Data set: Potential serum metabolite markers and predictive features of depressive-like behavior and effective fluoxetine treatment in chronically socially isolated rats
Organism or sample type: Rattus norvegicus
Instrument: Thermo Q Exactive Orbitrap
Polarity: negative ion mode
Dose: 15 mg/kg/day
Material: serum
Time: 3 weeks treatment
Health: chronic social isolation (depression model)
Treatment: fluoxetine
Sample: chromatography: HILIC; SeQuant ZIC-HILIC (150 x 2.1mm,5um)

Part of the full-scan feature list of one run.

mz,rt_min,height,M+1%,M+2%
184.0752,8.44,2.5e5,-,-
147.0463,8.44,2.4e5,-,-
844.5699,8.44,1.8e5,43,-
788.5455,8.44,1.7e5,51,-
255.0722,8.44,1.7e5,-,-
776.5449,8.44,1.6e5,-,-
310.0019,8.44,1.3e5,-,-
520.2676,8.44,8.8e4,26,-
186.0723,8.44,7.4e4,-,-
774.5294,8.44,7.4e4,-,-
89.0021,8.44,7.0e4,-,-
522.2837,8.44,5.6e4,38,-
89.0341,8.44,4.9e4,-,-
742.5382,8.44,4.3e4,-,-
193.0359,8.44,4.0e4,-,-
145.0881,8.44,1.4e4,-,-
239.0775,8.50,1.2e5,-,-
764.5812,8.50,1.1e5,39,-
790.5975,8.50,1.1e5,-,-
816.5387,8.50,6.5e4,47,-
764.5448,8.50,6.2e4,-,-
524.2990,8.50,4.2e4,-,-
768.5362,8.50,1.4e4,-,-
236.1054,8.50,1.2e4,-,-
248.1139,8.55,2.3e5,-,-
111.0213,8.55,2.0e5,-,-
188.0935,8.55,1.7e5,-,-
858.5510,8.55,1.4e5,55,-
299.0981,8.55,1.3e5,-,-
133.0518,8.55,1.0e5,-,-
115.0414,8.55,8.9e4,-,-
329.1087,8.55,7.9e4,-,-
874.5447,8.55,6.3e4,57,-
267.0721,8.55,6.3e4,-,-
884.5658,8.55,4.3e4,-,-
138.0320,8.55,4.3e4,-,-
329.0924,8.61,5.0e5,-,-
245.0433,8.61,3.5e5,-,-
310.1505,8.61,3.1e5,-,-
296.0806,8.61,2.9e5,16,-
285.0825,8.61,2.3e5,-,-
144.0466,8.61,1.8e5,-,-
144.1040,8.61,1.7e5,-,-
157.0991,8.61,1.6e5,-,-
223.0398,8.61,1.5e5,-,-
190.0517,8.61,1.5e5,-,-
272.0624,8.61,1.2e5,-,-
317.0207,8.61,1.1e5,-,-
247.0404,8.61,1.0e5,-,-
262.1293,8.61,5.0e4,-,-
162.8950,8.61,4.1e4,-,-
172.0262,8.61,3.9e4,-,-
88.0045,8.61,3.4e4,-,-
193.0723,8.61,3.3e4,-,-
292.1400,8.61,3.1e4,-,-
82.9464,8.61,2.9e4,-,-
78.9862,8.61,2.6e4,-,-
95.0146,8.61,2.5e4,-,-
221.0671,8.61,2.3e4,-,-
265.1477,8.61,2.0e4,-,-
232.1191,8.61,1.9e4,-,-
89.0373,8.61,1.8e4,-,-
208.0548,8.61,1.8e4,-,-
140.0113,8.66,4.9e5,-,-
75.0089,8.66,3.2e5,-,-
183.0167,8.66,1.7e5,-,-
116.9299,8.66,1.4e5,-,-
230.9971,8.66,1.3e5,-,-
161.0102,8.66,8.3e4,-,-
278.1064,8.66,6.1e4,-,-
116.0365,8.66,5.8e4,-,-
433.2358,8.66,4.9e4,-,-
72.0091,8.66,3.6e4,-,-
134.0008,8.66,3.3e4,-,-
173.0827,8.66,2.6e4,-,-
325.1841,8.66,2.5e4,-,-
166.0153,8.66,2.4e4,-,-
63.9925,8.66,2.2e4,-,-
599.3198,8.66,2.0e4,-,-
129.9375,8.66,1.9e4,-,-
309.1192,8.66,1.8e4,-,-
116.0730,8.66,1.8e4,-,-
171.0673,8.66,1.7e4,-,-
77.0156,8.66,1.2e4,-,-
147.0310,8.71,4.8e5,7,-
231.9319,8.71,2.4e5,-,-
86.0001,8.71,2.4e5,-,-
774.8398,8.71,2.0e5,74,-
116.9085,8.71,1.9e5,-,-
117.0206,8.71,1.8e5,-,-
118.9054,8.71,1.7e5,-,-
293.0489,8.71,9.5e4,-,-
263.0634,8.71,8.4e4,-,-
89.0028,8.71,7.9e4,-,-
66.0097,8.71,7.6e4,-,-
457.2357,8.71,7.1e4,31,-
83.0254,8.71,5.6e4,-,-
96.0100,8.71,5.2e4,-,-
160.8979,8.71,4.4e4,-,-
89.0313,8.71,4.2e4,-,-
187.9426,8.71,4.0e4,-,-
135.9721,8.71,3.9e4,-,-
232.9319,8.71,3.1e4,-,-
100.0049,8.71,2.5e4,-,-
344.9542,8.71,2.4e4,-,-
103.0047,8.71,2.4e4,-,-
89.0073,8.71,2.3e4,-,-
165.0200,8.71,1.8e4,-,-
127.9405,8.71,1.7e4,-,-
94.9728,8.71,1.6e4,-,-
110.0261,8.71,1.5e4,-,-
68.0141,8.71,1.3e4,-,-
129.0570,8.77,3.8e5,-,-
306.9993,8.77,1.3e5,-,-
315.0933,8.77,1.2e5,-,-
146.9397,8.77,1.1e5,-,-
308.9963,8.77,7.5e4,-,-
122.0260,8.77,4.2e4,-,-
138.0209,8.77,3.9e4,-,-
191.0568,8.77,2.5e4,-,-
118.0524,8.77,1.7e4,-,-
173.0466,8.77,1.4e4,-,-
855.6602,8.82,4.1e5,59,-
143.0360,8.82,2.6e5,-,-
190.9292,8.82,2.6e5,-,-
137.1056,8.82,2.1e5,-,-
293.1756,8.82,1.5e5,14,-
827.6287,8.82,9.3e4,-,-
843.6602,8.82,6.9e4,-,-
120.0138,8.82,5.0e4,-,-
189.9324,8.82,3.7e4,-,-
131.0474,8.82,2.9e4,-,-
130.0521,8.82,2.7e4,-,-
187.0982,8.82,2.1e4,-,-
829.6441,8.88,2.0e5,46,-
773.5816,8.88,1.6e5,-,-
831.6591,8.88,1.5e5,37,-
175.0366,8.88,1.1e5,-,-
140.9873,8.88,6.4e4,-,-
178.8812,8.88,5.6e4,-,-
182.9976,8.88,3.3e4,-,-
180.8796,8.88,2.9e4,-,-
775.5978,8.93,2.7e5,50,-
182.0138,8.93,1.6e5,-,-
761.5812,8.93,1.0e5,-,-
132.0314,8.93,8.3e4,-,-
198.0236,8.93,6.5e4,-,-
240.9790,8.93,3.5e4,-,-
144.0677,8.93,3.2e4,-,-
130.0602,8.93,2.5e4,-,-
194.0831,8.93,2.2e4,-,-
75.0089,8.99,3.3e5,-,-
271.0699,8.99,2.9e5,-,-
381.1877,8.99,1.2e5,-,-
143.0715,8.99,9.4e4,-,-
172.9935,8.99,9.1e4,-,-
89.0478,8.99,8.5e4,-,-
146.0469,8.99,4.7e4,-,-
159.0673,8.99,4.6e4,-,-
233.1551,8.99,3.2e4,-,-
283.0782,8.99,2.8e4,-,-
126.0322,8.99,2.2e4,-,-
378.2414,9.04,3.2e5,-,-
748.4260,9.04,2.7e5,28,-
180.0345,9.04,2.4e5,-,-
163.0623,9.04,6.7e4,-,-
258.0565,9.04,4.1e4,-,-
157.8726,9.04,3.0e4,-,-
98.0257,9.04,1.8e4,-,-
580.3613,9.10,1.7e5,-,-
60.0378,9.10,1.4e5,-,-
89.0300,9.10,6.2e4,-,-
155.8753,9.10,5.6e4,-,-
60.0372,9.10,4.8e4,-,-
92.0076,9.10,3.8e4,-,-
127.0162,9.10,3.2e4,-,-
62.7046,9.15,1.1e5,-,-
279.2329,9.15,9.4e4,-,-
62.9284,9.15,8.8e4,-,-
584.3569,9.21,5.3e5,32,-
152.9874,9.21,2.7e5,-,-
608.3572,9.21,2.7e5,26,-
135.0859,9.21,2.1e5,-,-
562.3160,9.21,1.7e5,-,-
494.3252,9.21,1.4e5,-,-
256.0594,9.21,9.0e4,-,-
158.0468,9.21,6.0e4,-,-
154.0587,9.26,2.8e5,-,-
544.3174,9.26,2.8e5,-,-
720.3940,9.26,2.6e5,-,-
255.2329,9.26,2.3e5,-,-
578.3017,9.32,5.2e5,28,29
466.2937,9.32,3.0e5,-,-
231.9319,9.32,2.6e5,-,-
604.3253,9.32,1.6e5,-,-
478.2933,9.32,1.6e5,-,-
734.3653,9.32,1.5e5,-,-
552.3665,9.37,3.5e5,-,-
378.2413,9.37,3.0e5,25,-
544.3357,9.37,2.8e5,-,-
380.2573,9.37,1.2e5,-,-
738.3974,9.37,8.8e4,-,-
497.0754,9.43,4.7e5,-,-
125.8744,9.43,2.8e5,-,-
127.8715,9.43,2.0e5,-,-
207.8377,9.43,2.0e5,-,-
205.8403,9.43,1.6e5,-,-
546.2960,9.43,1.3e5,-,-
89.0151,9.43,5.2e4,-,-
215.1203,9.48,3.3e5,-,-
570.2972,9.48,2.3e5,-,-
216.9442,9.48,1.5e5,-,-
203.7997,9.48,1.1e5,-,-
700.1705,9.48,6.8e4,-,-
165.0413,9.54,5.0e5,-,-
217.0161,9.54,4.4e5,-,-
376.0394,9.54,3.9e5,-,-
321.0386,9.54,3.7e5,-,-
85.0299,9.54,3.6e5,-,-
717.1106,9.54,2.6e5,-,-
125.0257,9.54,2.2e5,-,-
537.0461,9.54,2.1e5,-,-
217.1147,9.54,2.0e5,-,-
535.0486,9.54,2.0e5,-,-
95.0146,9.54,1.8e5,-,-
268.0360,9.54,1.7e5,-,-
217.0661,9.54,1.6e5,-,-
285.0613,9.54,1.6e5,-,-
73.0296,9.54,1.6e5,-,-
92.9756,9.54,6.5e4,-,-
289.0691,9.59,4.3e5,-,-
215.0012,9.59,2.0e5,-,-
215.0597,9.59,1.7e5,-,-
214.9527,9.59,1.6e5,-,-
215.0104,9.59,1.5e5,-,-
291.0665,9.59,1.2e5,-,-
174.8406,9.59,5.9e4,-,-
146.0833,9.64,5.1e5,-,-
130.0885,9.64,4.6e5,-,-
89.0224,9.64,3.1e5,-,-
213.0174,9.64,1.8e5,-,-
155.0127,9.64,9.3e4,-,-
166.8339,9.70,5.0e5,-,-
161.8435,9.70,4.4e5,-,-
134.8663,9.70,4.3e5,-,-
209.0677,9.70,3.6e5,-,-
128.0366,9.70,2.4e5,-,-
292.1402,9.70,2.3e5,-,-
136.8643,9.70,2.1e5,-,-
328.1168,9.70,1.9e5,-,-
96.9230,9.70,1.4e5,-,-
170.8342,9.70,1.2e5,-,-
263.0172,9.70,9.7e4,-,-
168.8371,9.70,8.2e4,-,-
159.8462,9.70,7.4e4,-,-
173.9981,9.70,7.2e4,-,-
313.0973,9.75,3.8e5,-,-
82.9545,9.75,3.8e5,-,-
197.0226,9.75,2.4e5,-,-
293.0099,9.75,1.4e5,-,-
349.0021,9.75,1.4e5,-,-
84.9517,9.75,1.2e5,-,-
192.0520,9.75,9.3e4,-,-
123.9505,9.80,5.1e5,-,-
250.9763,9.80,4.8e5,-,-
354.9859,9.80,4.8e5,-,-
82.9723,9.80,4.5e5,-,-
246.9823,9.80,4.4e5,-,-
194.0773,9.80,4.2e5,-,-
464.9861,9.80,4.2e5,-,-
460.9922,9.80,3.4e5,-,-
108.9211,9.80,3.4e5,-,-
136.8927,9.80,3.2e5,-,-
106.9239,9.80,3.2e5,-,-
74.9403,9.80,3.1e5,-,-
299.9856,9.80,2.9e5,-,-
153.8696,9.80,2.8e5,-,-
199.9711,9.80,2.6e5,-,-
517.9894,9.80,2.6e5,-,-
409.9865,9.80,2.5e5,-,-
305.9766,9.80,2.3e5,-,-
411.9826,9.80,1.9e5,-,-
694.6678,9.80,1.9e5,-,-
420.5133,9.80,1.8e5,-,-
155.8668,9.80,1.7e5,-,-
91.9674,9.80,1.7e5,-,-
252.9736,9.80,1.6e5,-,-
513.9949,9.80,1.6e5,-,-
135.8959,9.80,1.2e5,-,-
178.9506,9.80,7.3e4,-,-
227.1042,9.86,1.1e5,-,-
411.1231,9.91,3.6e5,-,-
125.8744,9.91,3.1e5,-,-
341.8945,9.91,2.2e5,-,-
102.9579,9.91,2.2e5,-,-
339.8978,9.91,2.1e5,-,-
202.1093,9.91,2.1e5,-,-
127.8715,9.91,2.0e5,-,-
511.0551,9.91,8.4e4,-,-
150.0240,10.02,4.1e5,-,-
154.0465,10.02,2.1e5,-,-
178.0517,10.02,8.8e4,-,-
243.1350,10.02,8.2e4,-,-
293.1142,10.07,4.8e5,-,-
129.0570,10.07,4.7e5,-,-
248.0540,10.07,4.1e5,-,-
207.9948,10.07,1.9e5,-,-
89.0028,10.07,1.8e5,-,-
129.0682,10.07,1.2e5,-,-
198.0237,10.07,1.1e5,-,-
161.0231,10.07,8.3e4,-,-
111.0102,10.07,7.7e4,-,-
132.0314,10.07,6.8e4,-,-
646.5229,10.07,6.2e4,-,-
366.1091,10.07,5.9e4,-,-
116.0367,10.07,5.0e4,-,-
83.0143,10.13,5.4e5,-,-
211.0828,10.13,4.8e5,-,-
73.0296,10.13,4.0e5,-,-
115.0414,10.13,3.3e5,-,-
107.0362,10.13,2.6e5,-,-
97.0304,10.13,2.3e5,-,-
267.0717,10.13,2.2e5,-,-
60.0170,10.13,2.0e5,-,-
300.0758,10.13,1.8e5,-,-
122.0260,10.13,1.7e5,-,-
138.0571,10.13,1.7e5,-,-
99.0461,10.13,1.5e5,-,-
159.0308,10.13,1.3e5,-,-
272.0975,10.13,1.2e5,-,-
133.0519,10.13,1.0e5,-,-
137.0255,10.13,9.4e4,-,-
195.0516,10.13,9.3e4,-,-
81.0350,10.13,8.4e4,-,-
82.0303,10.13,7.8e4,-,-
90.0195,10.13,5.5e4,-,-
179.0494,10.18,4.7e5,-,-
128.9343,10.18,4.4e5,-,-
239.0773,10.18,4.3e5,-,-
190.9292,10.18,4.0e5,-,-
342.0831,10.18,3.9e5,-,-
99.0097,10.18,3.3e5,-,-
293.0489,10.18,2.8e5,-,-
72.9932,10.18,2.6e5,-,-
367.1050,10.18,2.4e5,-,-
146.9398,10.18,2.2e5,-,-
285.0825,10.18,1.8e5,-,-
306.9991,10.18,1.6e5,-,-
219.0151,10.18,1.6e5,-,-
117.0571,10.18,1.6e5,-,-
319.9840,10.18,1.5e5,-,-
89.0023,10.18,1.3e5,-,-
89.0204,10.18,1.1e5,-,-
89.0470,10.18,1.1e5,-,-
308.9963,10.18,9.5e4,-,-
310.0965,10.18,8.5e4,-,-
221.0307,10.18,6.6e4,-,-
88.0046,10.18,4.3e4,-,-
126.9372,10.23,5.5e5,-,-
315.0932,10.23,4.9e5,-,-
277.0507,10.23,4.4e5,-,-
193.0359,10.23,1.7e5,-,-
329.1088,10.23,1.2e5,-,-
340.9602,10.23,1.0e5,-,-
342.9571,10.23,7.4e4,-,-
89.0338,10.23,6.7e4,-,-
293.1757,10.23,6.6e4,-,-
162.8950,10.23,6.1e4,-,-
124.0086,10.23,6.0e4,-,-
118.0524,10.23,5.6e4,-,-
117.0207,10.29,4.7e5,-,-
115.0050,10.29,2.7e5,-,-
102.9579,10.29,1.9e5,-,-
118.9054,10.29,1.9e5,-,-
129.0207,10.29,1.8e5,-,-
131.0474,10.29,9.8e4,-,-
163.0621,10.29,7.1e4,-,-
156.0677,10.29,5.9e4,-,-
160.8979,10.29,5.3e4,-,-
380.2574,10.29,3.8e4,-,-
144.0313,10.29,3.3e4,-,-
98.0257,10.29,3.3e4,-,-
161.0102,10.29,3.0e4,-,-
157.0376,10.29,3.0e4,-,-
218.9638,10.29,2.9e4,-,-
164.8370,10.34,4.6e5,-,-
155.8752,10.34,2.8e5,-,-
116.9085,10.34,1.8e5,-,-
157.8731,10.34,1.2e5,-,-
140.9873,10.34,1.2e5,-,-
66.0097,10.34,1.1e5,-,-
92.9287,10.34,1.1e5,-,-
120.0138,10.34,1.0e5,-,-
96.0100,10.34,7.8e4,-,-
568.3618,10.34,7.2e4,-,-
120.9025,10.34,6.6e4,-,-
172.9586,10.34,4.7e4,-,-
84.9912,10.34,4.4e4,-,-
93.0101,10.34,4.2e4,-,-
135.9721,10.34,3.8e4,-,-
